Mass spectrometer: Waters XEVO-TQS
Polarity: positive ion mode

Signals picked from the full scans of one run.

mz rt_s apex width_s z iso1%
126.044 386 1.3e8 20 - -
125.596 386 1.3e8 14 - -
125.532 386 1.3e8 14 - -
166.946 386 1.3e8 12 - -
166.818 386 1.3e8 14 - -
166.754 386 1.3e8 14 - -
126.172 386 1.3e8 14 - -
166.882 386 1.3e8 12 - -
167.010 386 1.3e8 12 - -
166.690 386 1.3e8 14 - -
167.074 386 1.3e8 14 - -
166.626 386 1.3e8 12 - -
167.138 386 1.2e8 12 - -
255.853 386 1.2e8 10 - -
125.468 386 1.2e8 12 - -
255.789 386 1.2e8 10 - -
166.498 386 1.2e8 12 - -
166.562 386 1.2e8 12 - -
255.533 386 1.2e8 10 - -
255.725 386 1.2e8 10 - -
255.597 386 1.2e8 10 - -
255.661 386 1.1e8 10 - -
167.202 386 1.1e8 12 - -
255.917 386 1.1e8 10 - -
255.469 386 1.1e8 10 - -
255.981 386 1.1e8 10 - -
256.045 386 1.0e8 10 - -
166.434 386 1.0e8 12 - -
126.236 386 1.0e8 12 - -
255.405 386 1.0e8 10 - -
125.404 386 9.7e7 14 - -
255.341 386 9.0e7 10 - -
126.108 388 1.3e8 18 - -
146.399 388 1.3e8 147 - -
146.463 388 1.3e8 161 - -
145.247 388 1.3e8 198 - -
146.527 388 1.3e8 192 - -
147.167 388 1.3e8 159 - -
146.591 388 1.3e8 194 - -
447.238 393 1.3e8 10 - -
447.174 393 1.3e8 12 - -
447.110 393 1.3e8 12 - -
446.854 393 1.3e8 12 - -
446.790 393 1.3e8 12 - -
446.662 393 1.3e8 12 - -
446.726 393 1.3e8 12 - -
446.534 393 1.3e8 10 - -
446.598 393 1.3e8 12 - -
447.302 393 1.3e8 10 - -
446.470 393 1.3e8 10 - -
446.982 395 1.3e8 12 - -
446.918 395 1.3e8 12 - -
358.586 397 1.3e8 181 - -
358.650 397 1.3e8 181 - -
358.714 397 1.3e8 181 - -
358.778 397 1.3e8 184 - -
358.522 397 1.3e8 181 - -
358.842 397 1.3e8 184 - -
358.906 397 1.3e8 181 - -
358.971 397 1.3e8 181 - -
358.458 397 1.3e8 179 - -
359.355 399 1.3e8 165 - -
359.034 399 1.3e8 179 - -
359.099 399 1.3e8 177 - -
359.163 399 1.3e8 175 - -
359.227 399 1.3e8 169 - -
359.291 399 1.3e8 169 - -
358.266 399 1.3e8 171 - -
358.330 399 1.3e8 177 - -
358.394 399 1.3e8 179 - -
359.803 399 1.3e8 165 - -
359.867 399 1.3e8 165 - -
359.931 399 1.3e8 165 - -
359.995 399 1.3e8 165 - -
360.059 399 1.3e8 163 - -
360.123 399 1.3e8 163 - -
359.611 399 1.3e8 165 - -
359.675 399 1.3e8 165 - -
359.739 399 1.3e8 165 - -
362.811 399 1.3e8 22 - -
362.747 399 1.3e8 22 - -
362.683 399 1.3e8 16 - -
362.619 399 1.3e8 16 - -
362.555 399 1.3e8 16 - -
362.491 399 1.3e8 14 - -
362.427 399 1.3e8 14 - -
362.363 399 1.3e8 14 - -
362.299 399 1.3e8 14 - -
362.235 399 1.3e8 12 - -
362.107 399 1.3e8 12 - -
362.043 399 1.3e8 12 - -
361.979 399 1.3e8 14 - -
361.915 399 1.3e8 16 - -
361.851 399 1.3e8 14 - -
361.787 399 1.3e8 22 - -
361.723 399 1.3e8 24 - -
361.659 399 1.3e8 20 - -
361.595 399 1.3e8 14 - -
361.531 399 1.3e8 16 - -
361.467 399 1.3e8 22 - -
361.403 399 1.3e8 163 - -
361.339 399 1.3e8 165 - -
362.875 399 1.3e8 20 - -
362.939 399 1.3e8 22 - -
360.187 399 1.3e8 165 - -
360.251 399 1.3e8 169 - -
360.315 399 1.3e8 169 - -
360.379 399 1.3e8 171 - -
360.443 399 1.3e8 171 - -
360.507 399 1.3e8 175 - -
360.571 399 1.3e8 175 - -
360.635 399 1.3e8 177 - -
360.699 399 1.3e8 177 - -
360.827 399 1.3e8 175 - -
360.891 399 1.3e8 177 - -
360.955 399 1.3e8 175 - -
361.019 399 1.3e8 173 - -
361.083 399 1.3e8 171 - -
361.147 399 1.3e8 169 - -
361.211 399 1.3e8 167 - -
361.275 399 1.3e8 165 - -
363.067 399 1.3e8 14 - -
363.003 399 1.3e8 20 - -
360.763 399 1.3e8 177 - -
359.419 399 1.3e8 165 - -
359.483 399 1.3e8 165 - -
359.547 399 1.3e8 165 - -
655.457 399 1.3e8 8 - -
363.131 399 1.3e8 12 - -
362.171 399 1.3e8 12 - -
657.249 399 1.3e8 12 - -
655.521 399 1.3e8 10 - -
657.313 399 1.3e8 10 - -
656.097 399 1.3e8 12 - -
657.377 399 1.2e8 8 - -
655.649 399 1.2e8 10 - -
657.441 399 1.2e8 8 - -
655.585 399 1.2e8 10 - -
363.195 399 1.2e8 8 - -
655.777 399 1.2e8 12 - -
655.713 399 1.1e8 10 - -
656.033 399 1.1e8 12 - -
657.505 399 1.1e8 8 - -
655.841 399 1.1e8 12 - -
655.905 399 1.0e8 10 - -
658.465 399 1.0e8 8 - -
655.969 399 1.0e8 12 - -
358.138 399 1.0e8 16 - -
657.633 399 9.9e7 8 - -
658.337 399 9.7e7 8 - -
657.569 399 9.7e7 10 - -
657.697 399 9.7e7 8 - -
658.529 399 9.6e7 8 - -
658.657 399 9.6e7 8 - -
658.785 399 9.4e7 8 - -
658.721 399 9.3e7 8 - -
658.209 399 9.3e7 8 - -
658.593 399 9.3e7 8 - -
658.401 399 9.1e7 8 - -
658.273 399 8.9e7 8 - -
658.849 399 8.9e7 8 - -
656.865 401 1.3e8 14 - -
657.121 401 1.3e8 12 - -
657.057 401 1.3e8 12 - -
656.993 401 1.3e8 14 - -
656.929 401 1.3e8 14 - -
654.305 401 1.3e8 16 - -
654.945 401 1.3e8 14 - -
655.009 401 1.3e8 12 - -
656.417 401 1.3e8 16 - -
655.137 401 1.3e8 10 - -
656.737 401 1.3e8 18 - -
656.353 401 1.3e8 14 - -
656.289 401 1.3e8 16 - -
655.265 401 1.3e8 10 - -
655.201 401 1.3e8 10 - -
656.225 401 1.3e8 14 - -
656.161 401 1.3e8 14 - -
654.881 401 1.3e8 16 - -
655.073 401 1.3e8 10 - -
654.369 401 1.3e8 14 - -
656.609 401 1.3e8 20 - -
656.673 401 1.3e8 18 - -
654.433 401 1.3e8 16 - -
656.545 401 1.3e8 18 - -
656.801 401 1.3e8 16 - -
654.241 401 1.3e8 12 - -
656.481 401 1.3e8 16 - -
654.817 401 1.3e8 18 - -
654.753 401 1.3e8 20 - -
654.497 401 1.3e8 20 - -
654.561 401 1.3e8 20 - -
654.689 401 1.3e8 20 - -
654.625 401 1.3e8 18 - -
655.329 401 1.3e8 8 - -
657.185 401 1.3e8 10 - -
655.393 401 1.3e8 8 - -
654.177 401 1.3e8 10 - -
144.863 403 1.3e8 214 - -
145.055 403 1.3e8 210 - -
144.415 405 1.3e8 204 - -
145.183 405 1.3e8 204 - -
146.911 405 1.3e8 198 - -
146.975 405 1.3e8 198 - -
147.039 405 1.3e8 196 - -
146.655 405 1.3e8 198 - -
146.783 405 1.3e8 200 - -
146.719 405 1.3e8 198 - -
144.351 411 1.3e8 196 - -
146.463 411 1.3e8 161 - -
145.247 411 1.3e8 198 - -
147.103 411 1.3e8 196 - -
146.527 411 1.3e8 192 - -
146.591 411 1.3e8 194 - -
146.847 411 1.3e8 200 - -
146.399 413 1.3e8 147 - -
147.167 413 1.3e8 159 - -
543.442 419 1.3e8 6 - -
543.378 419 1.3e8 8 - -
543.314 419 1.3e8 8 - -
543.250 419 1.3e8 8 - -
543.186 419 1.3e8 8 - -
543.122 419 1.3e8 8 - -
543.058 419 1.3e8 8 - -
542.994 419 1.3e8 8 - -
565.333 419 1.3e8 6 - -
565.269 419 1.3e8 8 - -
565.205 419 1.3e8 6 - -
565.141 419 1.3e8 8 - -
565.077 419 1.3e8 10 - -
565.013 419 1.3e8 10 - -
587.160 419 1.3e8 8 - -
360.251 419 1.3e8 169 - -
542.866 419 1.3e8 8 - -
565.397 419 1.3e8 10 - -
565.461 419 1.3e8 10 - -
543.506 419 1.3e8 8 - -
543.570 419 1.3e8 6 - -
565.525 419 1.3e8 10 - -
564.949 419 1.3e8 10 - -
542.930 419 1.3e8 8 - -
543.634 419 1.3e8 8 - -
542.802 419 1.2e8 8 - -
543.698 419 1.2e8 10 - -
542.738 419 1.2e8 10 - -
521.104 421 1.3e8 8 - -
521.616 421 1.3e8 10 - -
521.552 421 1.3e8 8 - -
521.488 421 1.3e8 8 - -
521.423 421 1.3e8 8 - -
521.360 421 1.3e8 8 - -
521.296 421 1.3e8 8 - -
521.231 421 1.3e8 8 - -
521.167 421 1.3e8 8 - -
499.341 421 1.3e8 8 - -
499.277 421 1.3e8 8 - -
499.213 421 1.3e8 8 - -
499.149 421 1.3e8 8 - -
499.085 421 1.3e8 8 - -
499.021 421 1.3e8 8 - -
498.829 421 1.3e8 8 - -
521.039 421 1.3e8 8 - -
520.975 421 1.3e8 8 - -
520.912 421 1.3e8 8 - -
520.847 421 1.3e8 10 - -
847.674 421 1.3e8 8 - -
847.610 421 1.3e8 8 - -
847.738 421 1.3e8 10 - -
847.802 421 1.3e8 10 - -
849.466 421 1.3e8 8 - -
849.402 421 1.3e8 8 - -
849.338 421 1.3e8 8 - -
849.274 421 1.3e8 8 - -
849.210 421 1.3e8 12 - -
849.146 421 1.3e8 8 - -
849.082 421 1.3e8 8 - -
849.018 421 1.3e8 8 - -
848.954 421 1.3e8 8 - -
848.826 421 1.3e8 8 - -
848.762 421 1.3e8 8 - -
848.698 421 1.3e8 8 - -
848.634 421 1.3e8 8 - -
848.570 421 1.3e8 8 - -
848.506 421 1.3e8 8 - -
848.442 421 1.3e8 8 - -
848.378 421 1.3e8 10 - -
848.314 421 1.3e8 10 - -
848.122 421 1.3e8 14 - -
848.890 421 1.3e8 8 - -
521.680 421 1.3e8 10 - -
499.789 421 1.3e8 8 - -
520.783 421 1.3e8 10 - -
520.719 421 1.3e8 10 - -
847.546 421 1.3e8 8 - -
849.658 421 1.3e8 8 - -
521.744 421 1.3e8 10 - -
520.655 421 1.3e8 10 - -
498.573 421 1.3e8 8 - -
540.242 423 1.3e8 6 - -
540.178 423 1.3e8 6 - -
540.050 423 1.3e8 6 - -
539.986 423 1.3e8 6 - -
539.922 423 1.3e8 6 - -
539.730 423 1.3e8 6 - -
629.342 423 1.3e8 6 - -
583.576 423 1.3e8 6 - -
583.640 423 1.3e8 8 - -
584.664 423 1.3e8 6 - -
584.536 423 1.3e8 6 - -
584.472 423 1.3e8 6 - -
584.408 423 1.3e8 6 - -
584.344 423 1.3e8 8 - -
761.775 423 1.3e8 6 - -
761.519 423 1.3e8 6 - -
760.687 423 1.3e8 10 - -
760.366 423 1.3e8 10 - -
760.302 423 1.3e8 12 - -
760.238 423 1.3e8 12 - -
760.110 423 1.3e8 12 - -
760.046 423 1.3e8 12 - -
759.982 423 1.3e8 14 - -
759.918 423 1.3e8 12 - -
759.854 423 1.3e8 12 - -
759.790 423 1.3e8 12 - -
759.726 423 1.3e8 12 - -
759.662 423 1.3e8 10 - -
760.174 423 1.3e8 12 - -
673.443 423 1.3e8 6 - -
671.523 423 1.3e8 6 - -
717.609 423 1.3e8 6 - -
715.497 423 1.3e8 6 - -
849.530 423 1.3e8 8 - -
804.212 423 1.3e8 12 - -
804.148 423 1.3e8 12 - -
804.084 423 1.3e8 12 - -
804.020 423 1.3e8 12 - -
803.956 423 1.3e8 12 - -
803.892 423 1.3e8 12 - -
803.828 423 1.3e8 12 - -
803.764 423 1.3e8 10 - -
803.700 423 1.3e8 10 - -
803.636 423 1.3e8 10 - -
803.572 423 1.3e8 8 - -
804.276 423 1.3e8 12 - -
805.684 423 1.3e8 6 - -
805.556 423 1.3e8 6 - -
805.492 423 1.3e8 8 - -
805.428 423 1.3e8 8 - -
805.364 423 1.3e8 8 - -
805.300 423 1.3e8 8 - -
805.236 423 1.3e8 8 - -
805.172 423 1.3e8 8 - -
804.340 423 1.3e8 10 - -
805.108 423 1.3e8 8 - -
804.980 423 1.3e8 8 - -
804.916 423 1.3e8 8 - -
804.852 423 1.3e8 8 - -
804.788 423 1.3e8 10 - -
804.724 423 1.3e8 10 - -
804.660 423 1.3e8 10 - -
804.596 423 1.3e8 10 - -
804.532 423 1.3e8 10 - -
804.468 423 1.3e8 10 - -
804.404 423 1.3e8 10 - -
805.044 423 1.3e8 8 - -
717.673 423 1.3e8 6 - -
584.600 423 1.3e8 6 - -
849.594 423 1.3e8 8 - -
803.508 423 1.3e8 6 - -
584.728 423 1.3e8 8 - -
717.929 423 1.3e8 8 - -
584.792 423 1.3e8 6 - -
583.512 423 1.3e8 6 - -
850.042 423 1.2e8 10 - -
849.786 423 1.2e8 10 - -
849.722 423 1.2e8 12 - -
849.914 423 1.2e8 10 - -
849.978 423 1.1e8 10 - -
144.351 425 1.3e8 196 - -
146.335 427 1.3e8 96 - -
147.295 427 1.1e8 75 - -
361.211 435 1.3e8 167 - -
722.217 435 1.3e8 8 - -
722.154 435 1.3e8 8 - -
722.090 435 1.3e8 8 - -
721.961 435 1.3e8 8 - -
678.436 435 1.2e8 8 - -
545.875 437 1.3e8 8 - -
545.811 437 1.3e8 10 - -
545.747 437 1.3e8 10 - -
545.683 437 1.3e8 8 - -
545.939 437 1.3e8 10 - -
546.003 437 1.3e8 10 - -
546.515 437 1.3e8 6 - -
546.451 437 1.3e8 6 - -
546.387 437 1.3e8 8 - -
546.323 437 1.3e8 10 - -
546.259 437 1.3e8 10 - -
546.195 437 1.3e8 10 - -
546.131 437 1.3e8 10 - -
